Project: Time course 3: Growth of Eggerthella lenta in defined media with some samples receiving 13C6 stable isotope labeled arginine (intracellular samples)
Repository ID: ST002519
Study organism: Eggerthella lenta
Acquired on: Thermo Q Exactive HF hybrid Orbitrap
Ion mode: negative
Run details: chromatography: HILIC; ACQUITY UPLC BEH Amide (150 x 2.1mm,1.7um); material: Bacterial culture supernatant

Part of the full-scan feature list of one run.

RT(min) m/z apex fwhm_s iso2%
5.00 136.8946 1.2e4 28 -
5.00 60.4761 1.1e4 59 -
5.00 288.9126 9.4e3 5 -
5.01 214.9352 1.7e4 4 -
5.01 214.8908 1.3e4 6 -
5.03 146.9414 1.3e4 7 -
5.03 116.9961 1.2e4 18 -
5.03 398.7949 1.1e4 13 -
5.03 108.0455 8.5e3 9 -
5.04 188.8878 1.1e4 16 -
5.04 105.9912 8.6e3 5 -
5.05 206.9218 2.4e4 64 -
5.05 223.8396 1.5e4 48 -
5.05 181.8377 1.1e4 14 -
5.05 216.8184 1.1e4 41 -
5.05 148.9428 9.7e3 9 -
5.05 425.8139 8.0e3 10 -
5.06 215.0100 9.4e3 13 -
5.06 112.0152 7.4e3 7 -
5.07 141.0306 3.4e4 61 -
5.07 212.1332 2.4e4 19 -
5.07 337.8621 1.2e4 10 -
5.07 119.0248 1.2e4 28 -
5.07 206.1553 7.3e3 7 -
5.09 136.0404 1.2e4 50 -
5.09 171.0663 1.1e4 17 -
5.10 140.9860 5.9e4 3 -
5.10 103.9202 3.1e4 27 -
5.10 61.9890 2.7e4 5 -
5.10 189.8119 1.5e4 7 -
5.10 265.1481 1.3e4 36 -
5.10 296.9981 8.5e3 7 -
5.10 246.9287 8.0e3 5 -
5.11 188.8948 2.5e4 69 -
5.11 127.8703 1.2e4 36 -
5.11 198.8901 1.2e4 32 -
5.11 364.8730 1.1e4 13 -
5.11 304.8621 9.2e3 15 -
5.11 356.8293 7.9e3 5 -
5.12 90.9870 3.9e4 6 -
5.12 187.8116 2.1e4 5 -
5.12 214.8196 2.0e4 5 -
5.12 212.0157 1.7e4 5 -
5.12 116.9053 9.1e3 43 -
5.12 210.8676 7.4e3 9 -
5.14 91.0194 5.3e4 7 -
5.14 385.8451 1.8e4 7 -
5.14 242.8879 1.1e4 7 -
5.14 146.0248 8.7e3 6 -
5.14 242.1765 8.1e3 14 -
5.14 214.0811 8.0e3 9 -
5.14 251.0595 8.0e3 15 -
5.14 132.8961 7.9e3 8 -
5.15 227.8946 1.4e4 8 -
5.15 482.7898 1.1e4 37 -
5.16 87.9254 2.7e4 82 -
5.16 132.8399 7.9e3 14 -
5.17 190.8783 1.7e4 7 -
5.17 101.0244 1.5e4 103 -
5.17 189.0882 1.4e4 21 -
5.17 112.0041 7.6e3 12 -
5.19 305.8612 9.2e3 6 -
5.19 241.8489 8.4e3 10 -
5.20 82.9542 9.8e3 12 -
5.21 214.9365 2.5e4 10 -
5.21 212.1302 2.2e4 17 -
5.21 91.0075 2.1e4 3 -
5.22 128.9596 4.1e4 92 -
5.22 155.8742 1.4e4 68 -
5.22 82.9720 8.0e3 6 -
5.22 281.8541 7.0e3 10 -
5.24 187.8142 3.1e4 29 -
5.24 112.9639 2.1e4 25 -
5.24 164.0354 1.4e4 46 -
5.24 385.8332 1.1e4 8 -
5.24 237.9305 9.8e3 9 -
5.24 88.0089 9.1e3 13 -
5.24 265.8858 8.7e3 42 -
5.25 124.8912 2.5e4 71 -
5.25 195.8946 1.8e4 41 -
5.25 146.9061 1.3e4 36 -
5.25 297.8274 1.3e4 39 -
5.25 128.0084 1.2e4 22 -
5.25 337.8619 1.1e4 15 -
5.25 162.9316 1.1e4 4 -
5.25 336.8913 9.9e3 19 -
5.25 92.0255 9.7e3 7 -
5.25 132.8649 9.0e3 8 -
5.25 125.0356 8.4e3 7 -
5.25 201.8024 8.0e3 6 -
5.25 260.8163 7.6e3 7 -
5.25 249.9224 7.1e3 3 -
5.26 116.0255 4.8e4 243 -
5.26 91.0002 2.2e4 8 -
5.26 155.8971 1.9e4 99 -
5.26 121.0044 1.5e4 9 -
5.26 128.0620 1.4e4 45 -
5.26 125.8991 1.1e4 5 -
5.26 192.9001 1.1e4 79 -
5.26 179.8406 7.6e3 6 -
5.26 309.8595 7.1e3 7 -
5.28 187.8710 1.7e4 10 -
5.28 482.7899 1.4e4 10 -
5.28 110.0248 1.2e4 30 -
5.28 260.9163 1.0e4 26 -
5.28 291.1999 1.0e4 7 -
5.28 187.8887 9.0e3 26 -
5.28 155.0463 8.9e3 16 -
5.28 143.0355 8.7e3 9 -
5.28 149.9131 8.2e3 10 -
5.28 108.0455 7.8e3 5 -
5.28 472.8343 7.7e3 9 -
5.29 170.8842 6.6e4 87 -
5.29 140.9861 6.3e4 14 -
5.29 240.9110 6.2e4 109 -
5.29 153.9000 5.3e4 121 -
5.29 326.8303 2.1e4 41 -
5.29 112.9638 1.9e4 27 -
5.29 189.8663 1.7e4 15 -
5.29 214.8923 1.4e4 6 -
5.29 146.9995 1.4e4 11 -
5.29 127.0149 1.3e4 15 -
5.29 192.8559 1.2e4 32 -
5.29 173.8289 9.3e3 6 -
5.29 375.8160 8.9e3 6 -
5.29 159.9392 8.4e3 7 -
5.29 390.8378 7.5e3 12 -
5.29 142.0411 6.9e3 7 -
5.30 161.0456 3.0e4 31 -
5.30 214.9393 2.3e4 22 -
5.30 113.0077 2.1e4 22 -
5.30 138.0197 1.3e4 46 -
5.30 404.8468 1.2e4 22 -
5.30 191.8623 9.1e3 19 -
5.31 148.9427 1.2e4 11 -
5.31 343.8202 1.2e4 44 -
5.31 233.9362 1.1e4 34 -
5.31 242.1765 9.7e3 6 -
5.31 257.9194 8.8e3 7 -
5.31 216.9357 8.1e3 10 -
5.32 90.9880 5.4e4 9 -
5.32 403.8318 2.3e4 13 -
5.32 162.9399 1.7e4 39 -
5.32 116.9962 1.4e4 26 -
5.32 138.9876 1.4e4 22 -
5.32 215.0101 1.1e4 39 -
5.32 142.9819 1.0e4 4 -
5.33 186.8642 6.1e4 118 -
5.33 131.0542 2.2e4 52 -
5.33 232.8535 9.2e3 4 -
5.33 146.0248 9.0e3 12 -
5.33 313.8384 8.9e3 23 -
5.35 387.8431 1.3e4 73 -
5.35 170.0460 1.2e4 32 -
5.35 316.8014 9.3e3 16 -
5.36 124.0404 8.6e3 5 -
5.36 100.9048 8.5e3 6 -
5.37 148.0438 5.2e4 97 -
5.37 119.0350 3.7e4 140 -
5.37 168.8756 7.8e3 7 -
5.38 199.8869 7.0e4 116 -
5.38 112.0517 1.7e4 31 -
5.38 186.1137 1.2e4 52 -
5.38 214.0805 1.2e4 7 -
5.38 390.8707 1.2e4 8 -
5.38 62.9853 9.7e3 9 -
5.38 210.0596 8.2e3 11 -
5.38 245.9026 7.9e3 11 -
5.40 207.0512 2.6e4 21 -
5.40 63.9926 2.1e4 33 -
5.40 190.9772 1.6e4 17 -
5.40 168.0303 1.4e4 39 -
5.40 128.0618 1.4e4 14 -
5.40 103.0401 1.1e4 37 -
5.40 116.0585 1.1e4 59 -
5.40 191.8627 9.5e3 22 -
5.40 132.0303 9.3e3 6 -
5.40 116.9519 9.0e3 43 -
5.40 472.8343 8.7e3 5 -
5.40 132.8962 8.1e3 19 -
5.41 214.9357 2.4e4 10 -
5.41 117.0557 1.0e4 30 -
5.41 187.9290 8.7e3 10 -
5.41 178.9160 8.6e3 8 -
5.44 296.9981 7.2e3 7 -
5.45 313.8384 1.0e4 6 -
5.46 105.9696 1.0e4 42 -
5.46 82.9542 9.7e3 10 -
5.46 165.0192 9.5e3 34 -
5.46 159.8787 9.5e3 13 -
5.46 173.0819 8.4e3 13 -
5.46 159.0663 7.6e3 4 -
5.47 132.8649 1.0e4 22 -
5.47 316.8014 9.0e3 4 -
5.47 232.8537 8.7e3 13 -
5.47 209.8339 8.3e3 7 -
5.48 189.0883 1.2e4 34 -
5.49 212.1296 1.7e4 7 -
5.49 189.8664 1.3e4 10 -
5.49 189.8075 1.2e4 9 -
5.49 352.8532 1.2e4 35 -
5.49 85.0044 1.1e4 5 -
5.49 160.8794 1.0e4 31 -
5.49 216.8540 9.2e3 30 -
5.49 425.8142 8.0e3 7 -
5.49 157.0983 7.3e3 7 -
5.51 117.0213 1.5e4 22 -
5.52 212.0175 2.3e4 10 -
5.52 248.0801 1.5e4 9 -
5.53 187.8508 1.9e4 26 -
5.53 114.0197 1.6e4 38 -
5.53 139.9031 1.1e4 17 -
5.53 294.8309 1.1e4 23 -
5.53 368.8575 9.1e3 8 -
5.53 227.8944 8.8e3 13 -
5.53 105.0193 7.7e3 4 -
5.53 216.8186 7.4e3 11 -
5.53 146.0248 7.2e3 13 -
5.55 124.9840 4.2e4 29 -
5.55 84.0091 3.1e4 66 -
5.55 114.9899 8.0e3 7 -
5.56 203.1038 3.8e4 30 -
5.56 236.9009 1.6e4 68 -
5.56 74.0248 1.4e4 32 -
5.56 117.0433 1.4e4 28 -
5.56 128.0619 1.2e4 22 -
5.56 100.0405 1.2e4 81 -
5.56 198.8902 1.1e4 28 -
5.56 233.9360 1.0e4 9 -
5.56 125.0356 9.7e3 11 -
5.56 170.0459 9.0e3 36 -
5.56 113.0245 8.7e3 11 -
5.56 108.0456 8.6e3 13 -
5.56 184.9155 8.5e3 22 -
5.56 142.9290 8.3e3 6 -
5.57 189.9064 2.0e4 43 -
5.57 191.9284 1.5e4 13 -
5.57 190.9784 1.4e4 15 -
5.57 160.8382 1.0e4 21 -
5.57 162.8770 1.0e4 21 -
5.58 187.9080 3.2e4 44 -
5.58 103.9203 2.4e4 29 -
5.58 113.0077 1.9e4 24 -
5.58 146.9982 1.8e4 51 -
5.58 119.0250 1.2e4 6 -
5.58 162.8771 1.2e4 20 -
5.58 165.8367 1.1e4 18 -
5.58 132.0302 1.1e4 7 -
5.58 148.9428 1.0e4 12 -
5.58 381.9153 9.4e3 6 -
5.58 174.8872 7.5e3 6 -
5.58 375.8162 7.3e3 13 -
5.59 62.9854 1.4e4 5 -
5.59 185.9495 1.4e4 43 -
5.59 158.0460 1.3e4 36 -
5.59 214.8683 1.1e4 13 -
5.59 159.0664 1.0e4 23 -
5.59 241.8489 8.2e3 6 -
5.59 304.8622 8.0e3 4 -
5.59 358.8468 7.9e3 7 -
5.59 103.9766 7.9e3 10 -
5.59 130.9575 7.9e3 8 -
5.59 363.8761 7.7e3 7 -
5.59 121.0044 7.1e3 6 -
5.61 128.8781 3.6e4 36 -
5.61 212.0194 2.4e4 24 -
5.61 146.9330 1.9e4 26 -
5.61 354.0320 9.2e3 4 -
5.61 125.8992 7.1e3 12 -
5.63 84.9908 9.1e3 44 -
5.64 241.8918 8.3e3 10 -
5.66 124.9840 4.1e4 28 -
5.66 189.8660 1.7e4 6 -
5.66 385.8330 9.5e3 42 -
5.66 187.8886 8.3e3 3 -
5.66 342.8775 7.8e3 6 -
5.66 188.8877 7.6e3 6 -
5.66 130.8750 7.6e3 7 -
5.67 128.0377 1.2e4 8 -
5.67 91.0090 1.1e4 14 -
5.67 106.0098 9.1e3 31 -
5.67 136.8946 8.7e3 19 -
5.67 216.8539 8.5e3 10 -
5.67 240.8709 8.3e3 13 -
5.67 175.9208 7.2e3 18 -
5.68 85.0044 8.5e3 6 -
5.68 377.8134 7.4e3 8 -
5.70 187.8123 3.0e4 10 -
5.70 212.1294 1.8e4 13 -
5.70 214.9356 1.7e4 13 -
5.70 214.8202 1.6e4 9 -
5.71 140.9861 6.8e4 19 -
5.71 112.9638 1.9e4 23 -
5.71 168.9866 1.1e4 22 -
5.71 188.8576 7.4e3 9 -
5.72 146.9688 1.5e4 7 -
5.72 251.0595 9.5e3 14 -
5.72 173.8288 7.8e3 7 -
5.73 114.0561 2.9e4 91 -
5.73 167.8890 1.6e4 25 -
5.73 356.8296 8.5e3 16 -
5.73 106.9865 8.1e3 8 -
5.73 210.8676 7.2e3 7 -
5.73 257.9195 7.0e3 6 -
5.74 101.9809 3.2e4 33 -
5.74 183.0824 8.1e3 13 -
5.74 362.7797 7.6e3 8 -
5.74 370.8392 7.2e3 5 -
5.74 112.0041 7.1e3 13 -
5.76 171.0663 1.2e4 53 -
5.76 62.9853 1.1e4 54 -
5.76 110.0248 1.1e4 7 -
5.76 366.7839 9.9e3 7 -
5.76 124.0404 9.0e3 10 -
5.76 134.0144 8.1e3 13 -
5.76 174.8872 8.1e3 18 -
5.76 168.8363 7.4e3 8 -
5.77 192.9109 2.7e4 65 -
5.77 189.8545 2.4e4 3 -
5.77 116.9962 1.4e4 41 -
5.77 213.0736 1.2e4 11 -
5.77 214.0812 1.2e4 45 -
5.77 163.9082 1.0e4 21 -
5.77 146.9062 1.0e4 56 -
5.77 233.9363 9.8e3 13 -
5.77 117.0557 8.7e3 20 -
5.77 242.8998 7.2e3 5 -
5.78 165.8918 2.0e4 60 -
5.78 165.0751 1.8e4 22 -
5.78 265.1481 9.1e3 26 -
5.78 113.0245 8.0e3 10 -
5.81 100.9534 8.8e3 3 -
5.82 215.8761 1.6e4 5 -
5.82 192.8557 1.1e4 16 -
5.82 307.8967 8.0e3 9 -
5.82 165.0191 7.5e3 23 -
5.83 316.9096 1.5e4 37 -
5.83 117.0213 1.3e4 9 -
5.83 342.8526 9.1e3 5 -
5.83 255.1352 8.9e3 5 -
5.83 409.8246 8.3e3 6 -
5.84 187.8707 2.3e4 5 -
5.84 119.0170 1.9e4 66 -
5.84 240.8710 1.4e4 10 -
5.84 343.8939 1.3e4 31 -
5.84 190.9774 1.3e4 57 -
5.84 311.1692 1.0e4 7 -
5.84 209.8820 1.0e4 13 -
5.84 420.8691 8.6e3 3 -
5.84 142.0410 7.7e3 23 -
5.86 113.0077 2.0e4 31 -
5.86 354.0319 1.3e4 19 -
5.87 146.9988 1.9e4 31 -
5.87 148.9702 1.7e4 46 -
5.87 336.8912 1.4e4 14 -
5.87 191.9282 1.3e4 7 -
5.87 103.0401 1.3e4 49 -
5.87 250.8844 1.1e4 11 -
5.87 255.9273 1.0e4 11 -
5.87 248.9604 7.8e3 4 -
5.87 425.8139 7.3e3 19 -
5.88 210.0596 1.2e4 25 -
5.88 142.8685 1.1e4 17 -
5.88 238.8701 8.1e3 4 -
5.89 125.8991 1.0e4 5 -
5.89 100.9047 8.6e3 22 -
5.89 128.0098 8.3e3 9 -
5.91 189.8660 2.2e4 17 -
5.91 189.8641 1.2e4 14 -
5.91 118.9264 1.2e4 4 -
5.91 407.8264 7.7e3 5 -
5.92 145.9418 4.2e4 30 -
5.92 100.9534 1.1e4 11 -
5.92 311.1690 1.0e4 27 -
5.92 216.8842 9.2e3 15 -
5.92 187.8886 8.7e3 12 -
5.92 302.8988 8.3e3 10 -
5.92 124.0404 7.8e3 6 -
5.92 188.8575 6.9e3 6 -
5.93 128.0620 1.2e4 28 -
5.93 173.0820 8.7e3 9 -
5.93 237.8712 7.9e3 10 -
5.95 90.9881 5.3e4 18 -
5.95 112.9634 1.9e4 12 -
5.95 200.0234 1.6e4 51 -
5.95 375.8450 1.2e4 29 -
5.95 214.8682 9.0e3 8 -
5.96 233.9356 8.3e3 5 -
5.96 393.8031 8.2e3 8 -
5.96 171.8712 7.9e3 7 -
5.96 112.0234 7.8e3 10 -
5.96 333.8652 7.3e3 9 -
5.97 187.8513 2.4e4 40 -
5.97 212.1331 2.2e4 45 -
5.98 140.9861 6.9e4 3 -
5.99 215.0744 1.3e4 67 -
5.99 251.0596 1.2e4 13 -
5.99 326.8620 9.6e3 13 -
5.99 101.9519 9.1e3 6 -
5.99 119.0251 9.0e3 17 -
